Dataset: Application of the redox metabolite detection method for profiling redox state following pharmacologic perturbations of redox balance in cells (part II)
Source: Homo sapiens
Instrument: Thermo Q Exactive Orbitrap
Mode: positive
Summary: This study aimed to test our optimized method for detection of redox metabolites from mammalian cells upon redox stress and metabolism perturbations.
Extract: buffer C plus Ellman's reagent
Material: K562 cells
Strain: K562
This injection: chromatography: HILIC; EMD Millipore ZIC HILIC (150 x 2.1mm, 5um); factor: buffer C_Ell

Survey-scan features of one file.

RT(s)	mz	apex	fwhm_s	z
720	563.948	3.5e5	17	1
720	524.955	3.0e5	13	1
720	968.942	2.9e5	13	-
720	212.091	2.8e5	44	-
720	522.921	1.8e5	17	-
720	405.008	1.7e5	20	-
720	990.918	1.7e5	15	1
720	540.933	1.4e5	15	-
720	97.029	1.3e5	20	-
720	706.224	1.2e5	44	-
720	499.002	1.1e5	20	-
720	530.033	1.0e5	20	-
720	271.053	7.8e4	15	-
720	742.989	7.8e4	9	-
720	985.970	7.6e4	11	-
720	474.991	7.0e4	13	-
720	372.065	6.3e4	31	-
720	782.976	5.5e4	11	-
720	174.128	5.3e4	63	-
720	198.112	5.1e4	35	-
720	415.211	4.9e4	11	-
722	444.031	6.2e5	31	1
722	523.971	3.8e5	17	1
722	528.941	3.6e5	24	-
722	422.035	1.6e5	20	-
722	313.175	1.1e5	211	-
722	288.083	9.9e4	17	-
722	828.589	8.1e4	9	-
722	227.066	5.6e4	9	-
725	322.089	3.0e5	17	-
725	299.013	2.8e5	22	-
725	184.065	1.2e5	28	-
725	184.065	1.1e5	20	-
725	138.055	7.1e4	28	-
725	104.107	6.6e4	22	-
725	466.013	6.2e4	17	-
725	740.847	6.2e4	15	-
725	719.913	5.5e4	13	-
727	310.008	1.1e6	11	-
727	292.981	5.9e5	11	-
727	277.031	4.6e5	17	-
727	338.039	3.6e5	11	-
727	621.938	3.3e5	15	1
727	142.938	3.1e5	17	-
727	187.000	3.0e5	13	-
727	176.994	2.9e5	11	-
727	137.983	2.1e5	11	-
727	314.963	2.0e5	13	-
727	212.084	1.7e5	41	-
727	417.969	1.6e5	17	-
727	637.916	1.4e5	13	-
727	724.072	1.3e5	9	-
727	204.086	1.2e5	20	-
727	218.974	1.1e5	15	-
727	648.888	1.0e5	17	-
727	133.028	9.1e4	9	-
727	642.871	8.7e4	11	-
727	215.094	8.3e4	37	-
727	292.941	8.0e4	9	-
727	337.008	7.9e4	13	-
727	109.028	7.4e4	15	-
727	213.015	6.9e4	20	-
727	133.061	6.8e4	15	-
727	400.243	6.6e4	91	-
727	185.070	6.5e4	28	-
727	711.125	6.1e4	11	-
727	325.042	5.9e4	13	-
727	141.018	5.5e4	15	-
727	172.097	5.3e4	61	-
727	190.034	5.0e4	20	-
727	123.117	4.9e4	20	-
729	212.043	2.6e5	15	-
729	243.026	2.4e5	15	-
729	152.056	2.0e5	13	-
729	127.039	1.8e5	22	-
729	225.015	1.5e5	13	-
729	368.050	1.2e5	9	-
729	723.929	1.2e5	15	-
729	340.018	1.0e5	22	-
729	207.005	1.0e5	13	-
729	257.932	6.9e4	9	-
729	358.029	5.8e4	13	-
729	177.948	5.4e4	9	-
729	193.133	5.4e4	20	-
729	208.045	5.2e4	15	-
729	475.167	5.0e4	11	-
731	193.034	5.9e5	13	-
731	139.002	3.8e5	13	-
731	386.060	3.8e5	13	-
731	175.023	3.7e5	13	-
731	147.029	3.2e5	13	-
731	129.018	2.2e5	13	-
731	824.969	2.2e5	15	1
731	264.071	2.0e5	13	-
731	364.202	1.4e5	15	2
731	262.887	1.2e5	15	-
731	111.008	1.2e5	9	-
731	400.969	9.7e4	17	-
731	157.013	9.3e4	11	-
731	378.959	8.9e4	11	-
731	724.215	8.6e4	13	-
731	723.786	7.0e4	9	-
731	383.217	6.6e4	28	-
731	310.310	5.9e4	48	-
731	529.985	5.9e4	24	-
733	238.092	4.6e5	15	-
733	482.934	2.2e5	13	-
733	846.948	1.6e5	15	-
733	340.062	1.1e5	17	-
733	680.997	1.0e5	13	-
733	320.061	8.7e4	11	-
733	868.931	8.3e4	15	-
733	220.133	7.8e4	102	-
733	538.163	6.6e4	15	-
733	282.221	4.9e4	20	-
735	256.030	2.7e5	15	-
735	297.056	1.5e5	15	-
735	702.980	1.1e5	15	-
735	230.990	8.2e4	15	-
735	724.962	6.2e4	17	-
735	274.040	6.1e4	13	-
735	698.969	5.8e4	11	-
735	334.965	5.5e4	9	-
735	416.985	5.4e4	20	-
735	112.050	5.1e4	9	-
738	464.080	4.1e5	13	1
738	159.117	1.0e5	222	-
738	272.007	5.3e4	13	-
738	697.987	5.3e4	11	-
740	709.933	8.7e5	57	-
740	621.317	6.6e5	41	-
740	505.960	4.4e5	20	-
740	621.192	4.1e5	44	2
740	505.974	3.9e5	24	-
740	621.819	2.0e5	24	-
740	827.754	1.4e5	28	-
740	823.986	1.1e5	13	-
740	845.965	1.1e5	15	-
740	372.034	7.7e4	11	-
740	625.921	6.4e4	20	-
740	166.107	5.7e4	50	-
740	169.122	5.2e4	85	-
742	710.077	8.7e5	59	-
742	621.568	3.7e5	48	-
742	606.084	2.4e5	17	1
742	521.938	1.3e5	20	-
742	527.957	1.1e5	33	-
742	404.025	9.5e4	28	-
742	294.053	8.7e4	35	-
742	112.050	8.4e4	24	-
742	603.937	8.1e4	26	-
742	139.018	6.6e4	76	-
742	628.065	6.6e4	11	-
742	372.065	5.4e4	15	-
744	828.590	1.5e5	48	-
744	371.013	1.1e5	30	-
744	172.152	7.0e4	152	-
744	163.108	5.1e4	22	-
746	709.647	2.8e5	50	1
746	306.092	2.8e5	17	1
746	191.139	2.3e5	17	-
746	185.128	2.0e5	22	-
746	616.080	1.5e5	15	-
746	828.756	1.2e5	35	-
746	617.063	1.1e5	17	-
746	221.149	6.9e4	17	-
746	257.153	6.4e4	17	-
746	128.070	6.4e4	80	-
746	706.224	6.2e4	9	-
746	127.061	5.2e4	48	-
749	369.249	9.5e5	20	1
749	517.057	7.6e4	13	-
749	638.062	4.9e4	13	-
751	621.443	5.4e5	41	-
751	155.079	3.5e5	17	-
751	710.506	2.3e5	35	-
751	621.067	2.1e5	41	-
751	495.075	1.9e5	20	-
751	353.002	1.6e5	30	-
751	275.037	8.1e4	15	-
751	250.188	6.2e4	81	-
751	639.048	6.1e4	15	-
751	392.995	6.1e4	33	-
751	212.106	5.9e4	9	-
751	261.242	5.0e4	22	-
753	709.790	7.3e5	46	-
753	710.220	6.4e5	50	-
753	357.249	4.9e5	24	1
753	710.363	4.0e5	52	-
753	344.184	3.5e5	15	-
753	70.065	2.8e5	22	-
753	177.061	1.1e5	15	-
753	328.074	9.3e4	17	-
753	150.112	7.3e4	159	-
753	155.106	6.1e4	129	-
753	621.943	5.5e4	13	-
753	131.162	5.2e4	43	-
753	116.074	5.1e4	13	-
755	828.088	3.7e5	46	-
755	827.921	2.5e5	46	3
